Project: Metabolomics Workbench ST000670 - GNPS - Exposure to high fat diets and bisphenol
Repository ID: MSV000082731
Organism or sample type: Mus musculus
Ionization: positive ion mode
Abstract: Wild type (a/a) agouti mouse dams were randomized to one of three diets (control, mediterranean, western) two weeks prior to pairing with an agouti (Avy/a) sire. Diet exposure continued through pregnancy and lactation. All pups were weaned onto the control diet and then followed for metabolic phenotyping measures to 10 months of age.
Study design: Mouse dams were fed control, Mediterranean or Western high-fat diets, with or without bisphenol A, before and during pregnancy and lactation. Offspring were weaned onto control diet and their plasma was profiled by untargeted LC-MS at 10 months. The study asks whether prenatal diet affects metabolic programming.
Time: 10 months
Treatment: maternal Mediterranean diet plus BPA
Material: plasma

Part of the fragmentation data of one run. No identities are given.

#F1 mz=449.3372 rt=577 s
59.0623 Th / 100 | 149.0231 Th / 47 | 279.1614 Th / 12 | 391.2838 Th / 59 | 436.3431 Th / 41

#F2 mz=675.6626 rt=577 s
360.3518 Th / 13 | 557.1627 Th / 15 | 616.1774 Th / 100 | 640.6293 Th / 61 | 675.6643 Th / 7

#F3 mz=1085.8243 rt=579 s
219.1740 Th / 25 | 362.1714 Th / 7 | 564.3430 Th / 7 | 742.4444 Th / 6 | 743.4529 Th / 11 | 782.5701 Th / 12 | 799.5145 Th / 44 | 864.7095 Th / 31 | 864.7652 Th / 8 | 1085.8279 Th / 100

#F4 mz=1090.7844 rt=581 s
491.4092 Th / 35 | 493.4259 Th / 39 | 519.4413 Th / 6 | 573.4896 Th / 4 | 575.5018 Th / 7 | 601.5196 Th / 38 | 633.3375 Th / 45 | 773.6581 Th / 5 | 790.6916 Th / 100 | 1090.7808 Th / 56

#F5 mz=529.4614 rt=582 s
219.1730 Th / 5 | 269.1508 Th / 8 | 307.1125 Th / 8 | 363.1741 Th / 17 | 413.2668 Th / 100 | 419.2386 Th / 16 | 475.2954 Th / 13 | 475.3317 Th / 8 | 492.4072 Th / 40 | 529.4603 Th / 48

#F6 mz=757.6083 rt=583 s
184.0706 Th / 12 | 241.0852 Th / 15 | 353.2117 Th / 13 | 515.4108 Th / 37 | 581.5433 Th / 37 | 623.5007 Th / 33 | 679.5450 Th / 18 | 696.5857 Th / 23 | 696.6298 Th / 13 | 757.6158 Th / 100

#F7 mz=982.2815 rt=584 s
291.2322 Th / 9 | 429.0865 Th / 9 | 603.5357 Th / 8 | 920.7447 Th / 8 | 963.7279 Th / 49 | 964.7353 Th / 19 | 965.7375 Th / 20 | 980.2780 Th / 39 | 980.7523 Th / 10 | 982.2742 Th / 100

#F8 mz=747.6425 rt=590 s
59.0623 Th / 12 | 439.3797 Th / 7 | 467.4083 Th / 48 | 495.4421 Th / 23 | 523.4709 Th / 26 | 551.5044 Th / 22 | 579.5356 Th / 5 | 740.6007 Th / 5 | 740.6776 Th / 87 | 747.6386 Th / 100

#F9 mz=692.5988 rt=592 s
191.1794 Th / 8 | 303.3062 Th / 8 | 338.3400 Th / 35 | 429.3732 Th / 60 | 632.1711 Th / 26 | 658.4608 Th / 11 | 658.5208 Th / 15 | 658.6506 Th / 47 | 675.5781 Th / 27 | 692.5974 Th / 100

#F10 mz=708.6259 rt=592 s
369.3510 Th / 85 | 370.3569 Th / 12 | 371.3580 Th / 13 | 429.3698 Th / 8 | 632.1736 Th / 10 | 673.5931 Th / 13 | 675.5615 Th / 8 | 691.7261 Th / 9 | 692.5977 Th / 55 | 708.6279 Th / 100

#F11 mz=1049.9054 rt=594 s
184.0728 Th / 13 | 767.6387 Th / 1 | 793.6609 Th / 2 | 918.7577 Th / 1 | 947.7117 Th / 18 | 947.7849 Th / 8 | 1031.9056 Th / 8 | 1049.9011 Th / 100

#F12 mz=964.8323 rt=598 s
88.1124 Th / 9 | 203.1794 Th / 4 | 269.2256 Th / 5 | 337.2739 Th / 18 | 599.5022 Th / 25 | 623.5036 Th / 100 | 647.5035 Th / 28 | 927.7479 Th / 12 | 944.7703 Th / 32 | 964.8239 Th / 75
